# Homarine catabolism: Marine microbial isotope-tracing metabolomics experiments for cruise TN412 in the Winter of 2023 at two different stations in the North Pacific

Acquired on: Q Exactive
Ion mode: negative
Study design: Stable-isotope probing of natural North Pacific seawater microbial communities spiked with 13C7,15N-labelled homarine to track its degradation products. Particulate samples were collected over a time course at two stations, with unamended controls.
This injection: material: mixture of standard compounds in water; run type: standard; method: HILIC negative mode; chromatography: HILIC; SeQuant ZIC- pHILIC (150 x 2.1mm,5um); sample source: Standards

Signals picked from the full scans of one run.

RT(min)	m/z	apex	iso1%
9.84	138.066	3.1e5	-
9.84	108.019	3.0e5	-
9.84	96.056	2.8e5	-
9.84	134.071	2.1e5	-
9.86	175.062	3.7e5	-
9.86	93.008	3.3e5	-
9.86	177.078	3.2e5	-
9.86	172.062	2.6e5	-
9.86	119.024	2.0e5	-
9.86	119.060	1.9e5	-
9.86	225.089	1.5e5	-
9.86	204.089	1.2e5	-
9.86	142.040	1.1e5	-
9.86	147.030	1.0e5	-
9.86	200.057	7.1e4	-
9.86	185.046	7.1e4	-
9.86	147.056	7.0e4	-
9.86	242.104	6.2e4	-
9.86	85.040	5.3e4	-
9.86	165.041	5.2e4	-
9.86	177.041	5.1e4	-
9.87	138.019	8.3e4	-
9.89	119.034	1.1e5	-
9.89	220.046	5.8e4	-
9.90	209.090	1.6e5	-
9.90	202.048	9.1e4	-
9.92	61.001	4.0e5	-
9.92	148.112	5.8e4	-
9.93	96.976	1.3e5	-
9.96	107.024	2.7e5	-
9.96	227.089	8.2e4	-
9.96	137.940	6.4e4	-
9.96	224.094	5.1e4	-
9.96	287.078	4.8e4	-
9.98	187.062	1.9e5	-
9.98	135.030	1.3e5	-
9.98	227.105	5.8e4	-
9.98	116.034	5.3e4	-
9.98	162.030	4.9e4	-
9.98	170.047	4.8e4	-
9.98	172.070	4.8e4	-
9.98	232.084	4.5e4	-
9.99	111.055	4.1e5	-
9.99	76.987	2.2e5	-
9.99	230.104	1.5e5	-
9.99	141.001	1.0e5	-
9.99	176.057	6.4e4	-
9.99	112.051	6.0e4	-
9.99	137.071	5.4e4	-
9.99	66.017	5.1e4	-
10.01	186.113	1.0e5	-
10.03	94.004	1.2e5	-
10.03	150.030	1.0e5	-
10.03	127.050	9.5e4	-
10.03	79.029	9.3e4	-
10.03	255.100	5.9e4	-
10.03	201.089	5.7e4	-
10.03	109.051	5.2e4	-
10.04	90.009	4.6e5	-
10.04	159.067	4.4e5	-
10.04	144.056	3.0e5	-
10.04	177.078	2.8e5	-
10.04	116.024	2.4e5	-
10.04	115.029	1.0e5	-
10.04	123.019	9.7e4	-
10.04	143.035	9.5e4	-
10.04	155.035	9.1e4	-
10.04	142.086	8.4e4	-
10.04	159.030	7.2e4	-
10.04	237.089	6.7e4	-
10.04	172.051	6.4e4	-
10.04	226.073	6.0e4	-
10.06	65.997	5.1e5	-
10.06	137.035	1.4e5	-
10.07	108.019	2.9e5	-
10.07	134.071	2.0e5	-
10.07	158.055	5.8e4	-
10.09	119.060	1.6e5	-
10.09	115.014	6.5e4	-
10.10	95.979	1.8e5	-
10.10	146.081	5.1e4	-
10.12	164.065	7.4e4	-
10.12	119.048	6.4e4	-
10.12	61.004	5.6e4	-
10.12	64.018	5.4e4	-
10.12	124.059	5.1e4	-
10.12	80.024	4.5e4	-
10.13	135.894	5.4e4	-
10.15	134.894	3.2e5	-
10.15	61.017	2.8e5	-
10.15	170.833	1.2e5	-
10.15	168.835	8.4e4	-
10.15	172.830	7.7e4	-
10.15	96.969	7.7e4	-
10.17	95.024	4.9e5	-
10.17	110.035	4.7e5	-
10.17	162.067	3.7e5	-
10.17	96.056	3.0e5	-
10.17	149.046	2.8e5	-
10.17	160.051	2.2e5	-
